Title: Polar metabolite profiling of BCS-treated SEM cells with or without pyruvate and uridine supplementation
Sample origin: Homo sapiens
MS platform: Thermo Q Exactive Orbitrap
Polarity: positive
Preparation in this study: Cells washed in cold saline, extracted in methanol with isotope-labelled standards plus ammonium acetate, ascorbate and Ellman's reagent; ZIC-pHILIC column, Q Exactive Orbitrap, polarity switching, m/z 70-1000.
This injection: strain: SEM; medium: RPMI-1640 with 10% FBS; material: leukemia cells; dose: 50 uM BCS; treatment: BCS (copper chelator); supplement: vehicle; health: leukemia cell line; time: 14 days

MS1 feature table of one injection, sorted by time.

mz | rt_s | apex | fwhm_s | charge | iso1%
140.070 | 204 | 5.6e4 | 21 | - | -
174.148 | 204 | 5.4e4 | 25 | - | -
89.079 | 204 | 4.8e4 | 13 | - | -
442.911 | 204 | 4.4e4 | 10 | - | -
227.127 | 204 | 4.4e4 | 18 | - | -
911.846 | 205 | 2.4e5 | 22 | - | -
532.014 | 205 | 2.4e5 | 25 | 1 | 32
327.046 | 205 | 1.6e5 | 10 | - | -
450.918 | 205 | 1.1e5 | 12 | - | -
297.133 | 205 | 6.3e4 | 106 | - | -
203.062 | 205 | 5.9e4 | 104 | - | -
121.076 | 205 | 5.5e4 | 19 | - | -
211.071 | 205 | 5.3e4 | 30 | - | -
326.105 | 205 | 4.3e4 | 19 | - | -
774.626 | 205 | 4.2e4 | 13 | - | -
205.081 | 207 | 1.4e5 | 21 | - | -
613.991 | 207 | 1.2e5 | 24 | - | -
97.652 | 207 | 9.6e4 | 16 | - | -
475.010 | 207 | 7.6e4 | 60 | - | -
158.190 | 207 | 7.1e4 | 9 | - | -
528.910 | 207 | 6.4e4 | 15 | - | -
127.043 | 207 | 6.0e4 | 9 | - | -
124.075 | 207 | 6.0e4 | 7 | - | -
165.113 | 207 | 5.9e4 | 24 | - | -
368.423 | 207 | 5.7e4 | 111 | - | -
84.044 | 207 | 5.5e4 | 26 | - | -
288.118 | 207 | 5.1e4 | 12 | - | -
506.254 | 207 | 5.1e4 | 24 | - | -
294.205 | 207 | 4.9e4 | 21 | - | -
256.226 | 207 | 4.8e4 | 27 | - | -
150.112 | 207 | 4.7e4 | 27 | - | -
246.133 | 207 | 4.2e4 | 13 | - | -
894.844 | 208 | 2.4e5 | 22 | - | -
136.061 | 208 | 2.2e5 | 19 | - | -
329.096 | 208 | 1.8e5 | 13 | - | -
172.116 | 208 | 1.4e5 | 85 | - | -
101.073 | 208 | 1.1e5 | 16 | - | -
100.063 | 208 | 9.8e4 | 15 | - | -
116.143 | 208 | 8.5e4 | 85 | - | -
85.028 | 208 | 8.1e4 | 28 | - | -
